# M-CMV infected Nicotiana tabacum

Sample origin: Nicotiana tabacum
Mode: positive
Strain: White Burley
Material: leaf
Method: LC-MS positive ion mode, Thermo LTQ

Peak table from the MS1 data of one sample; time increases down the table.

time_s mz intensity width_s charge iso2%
112 282.2 2.2e4 2 - -
112 215.1 1.1e4 13 - -
112 364.2 6.1e4 3 1 -
112 481.3 1.4e4 4 - -
112 295.1 1.2e4 5 - -
113 298.1 6.0e4 2 1 16
113 244.0 5.7e4 2 - -
113 302.3 5.6e4 2 - -
113 485.6 4.6e4 2 1 10
113 305.2 2.8e4 3 - -
113 521.2 2.6e4 2 - -
113 289.2 1.2e4 7 - -
113 393.2 1.1e4 2 - -
113 523.4 1.0e4 3 - -
113 248.2 1.0e4 2 - -
113 452.1 5.7e4 2 - -
113 454.1 4.3e4 2 1 -
113 195.2 3.9e4 4 - -
113 453.1 3.4e4 2 - -
113 457.4 2.5e4 1 1 29
113 247.1 1.8e4 3 - -
113 382.3 1.7e4 2 1 -
113 440.2 1.6e4 2 - -
113 520.1 1.2e4 2 - -
113 313.2 1.1e4 2 - -
113 258.1 1.1e4 3 - -
113 246.0 1.0e4 4 - -
113 370.3 5.4e4 2 - -
113 343.2 3.2e4 2 - -
113 450.0 2.2e4 2 - -
113 743.0 2.1e4 2 - -
113 342.3 1.7e4 2 - -
113 564.2 1.2e4 2 - -
113 257.1 1.1e4 4 - -
113 446.2 1.1e4 4 - -
114 193.2 1.6e4 2 - -
114 170.3 3.6e4 2 - -
114 338.1 2.6e4 2 - -
114 339.0 2.5e4 2 1 27
114 337.1 1.9e4 2 - -
114 262.2 1.5e4 2 - -
114 336.2 1.3e4 3 - -
114 245.0 1.1e4 3 - -
114 341.4 1.0e4 3 - -
115 443.9 4.9e4 2 1 -
115 330.4 4.6e4 2 - -
115 238.8 2.5e4 3 - -
115 250.2 1.7e4 2 - -
115 714.4 1.2e4 3 - -
115 549.2 1.1e4 1 1 -
115 353.0 1.0e4 3 - -
115 435.2 2.7e4 2 1 -
115 297.1 2.2e4 3 - -
115 248.9 1.9e4 2 - -
115 120.1 1.4e4 2 - -
115 430.2 1.2e4 2 - -
116 225.2 2.8e4 3 - -
116 418.1 1.8e4 2 - -
116 227.3 1.3e4 4 - -
116 419.3 1.0e4 2 - -
116 275.3 1.7e4 2 - -
116 270.1 5.5e4 2 1 15
116 100.1 3.1e4 3 - -
116 284.1 2.4e4 3 - -
116 449.3 1.9e4 2 - -
116 219.1 1.8e4 2 - -
116 316.1 1.6e4 2 - -
116 298.2 1.1e4 2 - -
117 221.1 2.1e4 2 - -
117 220.3 1.6e4 2 - -
117 375.2 1.2e4 4 - -
117 195.1 5.8e4 3 - -
117 206.1 2.6e4 6 - -
117 194.2 2.1e4 9 - -
117 441.3 1.9e4 3 - -
117 388.0 1.7e4 3 - -
117 154.0 1.6e4 2 - -
117 242.2 1.4e4 4 - -
117 228.2 1.0e4 5 - -
118 260.3 3.8e4 2 1 -
118 374.2 5.4e4 4 - -
118 361.3 3.1e4 2 1 -
118 373.4 1.5e4 4 - -
118 408.2 1.2e4 5 - -
119 275.2 1.1e4 2 - -
119 399.4 1.1e4 4 - -
119 138.1 1.8e4 6 - -
119 455.4 1.2e4 1 - -
119 257.1 1.1e4 2 - -
119 379.2 1.2e4 2 1 -
119 350.2 1.1e4 2 - -
120 486.5 1.1e4 2 - -
120 339.2 4.9e4 2 1 9
120 355.3 1.1e4 3 - -
120 342.1 1.0e4 3 - -
121 386.2 1.7e4 2 - -
121 328.3 1.4e4 2 1 -
122 347.4 3.9e4 3 - -
122 353.2 3.8e4 2 1 -
122 449.3 3.8e4 2 1 11
122 178.1 2.4e4 6 - -
122 473.2 2.2e4 2 - -
122 415.4 1.2e4 3 - -
122 182.1 4.7e4 3 - -
122 309.2 1.6e4 3 - -
122 175.1 2.7e4 2 - -
122 217.1 2.5e4 3 - -
122 226.1 1.2e4 3 - -
122 248.3 1.1e4 2 - -
122 231.2 1.0e4 3 - -
123 140.1 2.8e4 2 - -
123 200.1 2.0e4 21 - -
123 268.2 1.2e4 2 - -
123 474.2 1.0e4 3 - -
124 204.1 3.2e4 44 - -
124 335.2 1.2e4 2 - -
124 261.1 1.1e4 2 - -
124 158.1 2.0e4 5 - -
124 286.3 1.3e4 12 - -
124 80.2 1.2e4 3 - -
124 414.1 1.1e4 6 - -
124 440.8 1.0e4 3 - -
125 218.1 2.7e4 3 - -
125 293.2 1.1e4 5 - -
126 385.2 3.5e4 3 - -
126 257.1 3.1e4 2 - -
126 310.1 1.5e4 4 - -
126 388.2 1.1e4 3 - -
126 319.2 2.2e4 2 1 -
126 355.2 1.9e4 2 - -
126 341.2 1.6e4 2 - -
126 234.1 4.8e4 2 - -
126 238.1 2.6e4 2 - -
126 684.3 1.1e4 2 - -
126 256.2 1.1e4 2 - -
127 347.2 1.1e4 3 - -
127 296.2 3.9e4 3 1 -
128 384.2 1.8e4 2 - -
128 282.1 1.1e4 4 - -
128 155.2 4.2e4 2 - -
128 247.2 1.6e4 2 - -
128 514.4 1.1e4 3 1 -
129 332.2 3.9e4 2 1 -
129 364.3 3.4e4 2 1 -
129 387.4 1.3e4 3 - -
129 337.3 1.1e4 6 - -
129 475.3 3.5e4 2 1 -
129 229.1 3.0e4 2 - -
129 359.2 2.1e4 2 1 -
129 235.1 2.0e4 2 - -
129 342.1 1.9e4 2 - -
129 409.4 1.8e4 2 1 -
129 230.1 1.7e4 3 - -
129 358.5 1.3e4 3 - -
129 212.1 4.4e4 2 - -
129 370.0 2.2e4 2 - -
129 355.1 1.6e4 2 1 -
130 394.4 1.3e4 3 - -
130 301.2 3.5e4 6 - -
130 526.8 1.1e4 8 - -
130 386.2 1.1e4 2 - -
130 351.4 1.0e4 7 - -
131 324.2 1.2e4 4 - -
132 158.2 5.8e4 2 - -
132 354.2 1.7e4 2 - -
133 439.0 3.6e4 2 1 -
133 483.3 2.2e4 2 1 -
133 245.0 1.6e4 2 - -
133 336.1 1.4e4 2 - -
133 242.0 1.1e4 3 - -
133 335.3 1.0e4 4 - -
134 298.1 4.7e4 2 1 -
134 303.5 2.7e4 4 - -
134 330.2 1.2e4 3 - -
134 490.2 5.1e4 1 1 -
134 307.3 4.6e4 3 1 -
134 455.4 1.8e4 1 - -
134 340.8 1.5e4 4 - -
134 526.4 1.0e4 4 - -
135 441.0 4.3e4 2 - -
135 82.8 2.7e4 3 - -
135 681.1 2.3e4 1 1 -
135 684.2 2.2e4 2 - -
135 518.1 1.8e4 3 - -
135 516.3 1.7e4 2 1 -
135 341.1 1.3e4 4 - -
135 579.1 4.9e4 2 1 -
135 392.3 3.2e4 2 - -
135 515.2 2.4e4 2 - -
135 487.1 1.5e4 2 - -
135 367.3 5.7e4 2 1 -
135 417.4 3.3e4 3 - -
135 387.1 3.1e4 2 - -
135 553.5 1.9e4 2 - -
135 231.3 1.7e4 2 - -
135 413.5 1.6e4 3 - -
135 555.1 1.4e4 2 - -
135 363.1 1.0e4 2 - -
136 414.2 5.8e4 2 1 25
136 306.2 3.1e4 2 - -
136 482.6 1.2e4 2 - -
136 224.1 1.1e4 24 - -
136 409.1 4.2e4 2 1 8
136 227.2 3.9e4 2 - -
136 264.0 1.3e4 4 - -
137 319.3 1.8e4 2 - -
137 338.2 1.4e4 2 - -
137 314.3 1.1e4 3 - -
137 294.1 2.4e4 3 - -
137 697.3 2.3e4 2 1 -
137 746.1 1.7e4 2 - -
137 385.4 1.6e4 3 1 -
137 366.2 1.0e4 3 - -
137 298.2 3.8e4 3 1 -
137 265.2 2.4e4 2 - -
137 284.1 1.9e4 5 - -
137 266.2 1.1e4 4 - -
137 283.3 1.1e4 8 - -
138 289.1 1.6e4 4 - -
138 478.1 1.2e4 1 - -
138 295.1 5.3e4 3 - -
138 442.1 5.0e4 2 1 -
138 192.1 1.7e4 2 - -
139 351.3 2.3e4 3 - -
139 261.2 1.3e4 2 - -
139 239.2 1.3e4 4 - -
139 356.3 1.3e4 3 - -
139 334.4 1.2e4 7 - -
139 407.3 1.0e4 3 - -
140 408.0 4.2e4 2 1 -
140 236.1 2.7e4 3 - -
140 253.1 1.3e4 3 - -
140 456.4 1.2e4 2 - -
140 599.6 4.8e4 3 1 10
140 329.0 2.1e4 2 - -
140 362.1 1.0e4 3 1 -
140 550.4 4.0e4 2 1 10
140 296.0 2.4e4 2 - -
140 336.3 2.3e4 2 - -
140 668.3 1.2e4 5 - -
140 581.2 1.1e4 3 1 -
141 697.2 4.2e4 2 1 -
141 473.1 2.3e4 2 1 22
141 383.3 1.3e4 3 - -
141 252.1 1.2e4 7 - -
141 92.1 1.0e4 30 - -
141 263.1 1.0e4 2 - -
141 342.1 4.1e4 2 1 -
141 231.2 3.7e4 2 - -
141 392.3 3.4e4 2 1 26
141 312.2 1.8e4 3 - -
141 352.0 1.8e4 2 - -
141 354.2 1.8e4 2 - -
141 144.1 1.6e4 5 - -
141 380.3 1.4e4 2 1 -
141 359.3 1.2e4 2 - -
142 347.3 1.6e4 2 - -
143 176.1 1.5e4 21 - -
143 519.1 1.4e4 2 - -
143 174.2 5.1e4 2 - -
143 175.2 1.5e4 3 - -
143 446.1 1.5e4 8 - -
144 138.1 1.5e4 15 - -
144 450.2 1.2e4 3 1 -
144 322.2 1.1e4 3 - -
144 442.1 4.4e4 2 - -
144 295.1 4.2e4 3 - -
144 265.2 1.0e4 5 - -
144 152.1 4.2e4 3 - -
144 190.1 2.9e4 2 - -
145 353.1 3.7e4 3 - -
145 389.6 2.5e4 10 - -
145 340.3 3.9e4 2 1 -
145 385.4 1.6e4 2 1 -
146 416.3 3.2e4 2 - -
146 583.7 3.1e4 4 1 -
146 292.4 3.1e4 7 - -
146 503.8 2.3e4 2 - -
146 345.3 1.3e4 7 - -
146 440.8 1.1e4 17 - -
147 284.2 1.6e4 4 - -
147 151.1 3.9e4 31 - -
147 374.1 2.2e4 3 - -
148 172.1 2.1e4 5 - -
148 308.3 1.9e4 2 - -
148 189.1 1.8e4 3 - -
148 375.3 1.1e4 2 - -
148 307.3 1.1e4 2 - -
148 242.2 1.0e4 5 - -
148 272.3 2.4e4 2 - -
148 359.3 1.4e4 3 - -
149 377.2 5.3e4 2 1 -
149 193.1 4.6e4 2 - -
149 731.0 2.0e4 1 1 -
149 604.2 1.7e4 3 1 -
149 726.1 1.2e4 3 - -
149 262.3 3.8e4 2 - -
149 330.4 1.4e4 2 - -
149 403.2 1.4e4 2 - -
149 263.3 1.3e4 4 - -
149 334.4 1.2e4 2 - -
149 496.5 2.4e4 2 - -
149 268.2 1.6e4 2 - -
149 497.5 1.4e4 1 1 -
149 416.4 1.1e4 3 - -
150 466.3 1.6e4 3 - -
150 271.0 1.5e4 3 - -
150 325.0 1.2e4 9 - -
150 446.1 1.1e4 5 - -
150 295.0 5.4e4 3 - -
150 194.1 2.5e4 12 - -
150 85.0 2.3e4 23 - -
151 274.2 1.1e4 2 - -
151 310.1 1.3e4 9 - -
152 227.2 5.2e4 2 1 -
152 392.1 3.5e4 2 1 -
152 146.0 2.2e4 3 - -
152 258.3 2.2e4 2 - -
152 276.1 2.0e4 3 - -
152 218.2 2.0e4 8 - -
152 249.1 1.3e4 4 - -
152 294.2 1.0e4 2 - -
152 370.1 2.6e4 2 - -
152 285.2 2.1e4 2 - -
152 353.2 1.9e4 3 - -
152 372.0 1.9e4 2 - -
152 315.3 1.4e4 3 - -
153 309.3 2.3e4 2 - -
153 355.2 2.1e4 3 - -
153 356.2 1.8e4 2 - -
153 314.2 1.6e4 2 - -
153 413.2 2.9e4 2 1 -
153 389.4 1.4e4 3 - -
153 578.5 1.3e4 2 - -
153 433.3 1.1e4 2 - -
154 484.7 1.0e4 2 - -
154 290.8 2.3e4 6 - -
154 354.2 1.9e4 2 - -
154 357.4 1.2e4 3 - -
154 316.2 1.6e4 2 - -
155 429.4 1.3e4 3 - -
155 162.1 1.1e4 6 - -
155 424.1 1.1e4 3 - -
156 118.0 2.7e4 58 - -
156 484.0 2.2e4 7 - -
156 288.2 1.5e4 6 - -
156 420.2 1.0e4 3 - -
156 234.1 2.4e4 4 - -
156 381.3 2.1e4 2 1 -
156 211.2 1.8e4 4 - -
156 725.3 1.8e4 7 1 -
156 421.4 1.3e4 2 - -
157 306.3 4.1e4 2 1 -
157 365.3 2.7e4 2 - -
157 370.1 2.3e4 2 - -
157 143.1 2.0e4 47 - -
157 252.1 1.9e4 2 - -
157 199.0 5.6e4 14 - -
157 179.1 3.1e4 2 - -
157 219.1 2.5e4 2 - -
157 221.2 2.2e4 2 - -
157 220.1 1.4e4 5 - -
157 251.2 1.2e4 2 - -
157 237.2 1.2e4 5 - -
158 409.3 5.3e4 3 1 9
158 363.3 2.4e4 14 - -
158 631.3 2.1e4 3 1 -
158 461.4 1.6e4 3 - -
158 225.2 1.4e4 4 - -
158 455.4 5.2e4 2 1 -
158 631.0 2.9e4 2 1 -
158 347.8 1.5e4 3 - -
158 689.3 1.5e4 3 - -
158 140.1 1.4e4 3 - -
158 284.0 3.0e4 2 - -
158 338.1 1.6e4 2 - -
158 286.3 1.5e4 5 - -
158 470.3 1.3e4 2 - -
158 388.3 1.2e4 2 - -
158 336.2 1.1e4 4 - -
159 358.2 4.5e4 2 - -
159 190.1 3.8e4 2 - -
159 300.0 2.8e4 2 - -
159 427.1 1.9e4 2 - -
159 337.0 1.8e4 3 - -
159 290.4 1.5e4 3 - -
159 431.1 1.2e4 3 - -
159 324.3 6.2e4 2 1 -
159 353.1 5.5e4 2 1 -
159 167.2 3.3e4 2 - -
159 439.3 2.9e4 3 - -
159 434.3 2.3e4 4 - -
159 259.2 2.0e4 2 - -
159 574.1 1.9e4 1 - -
159 299.2 1.8e4 2 - -
159 315.3 1.6e4 3 - -
159 442.2 1.5e4 2 - -
159 344.2 1.5e4 2 - -
159 436.3 1.3e4 2 - -
159 428.3 1.2e4 6 - -
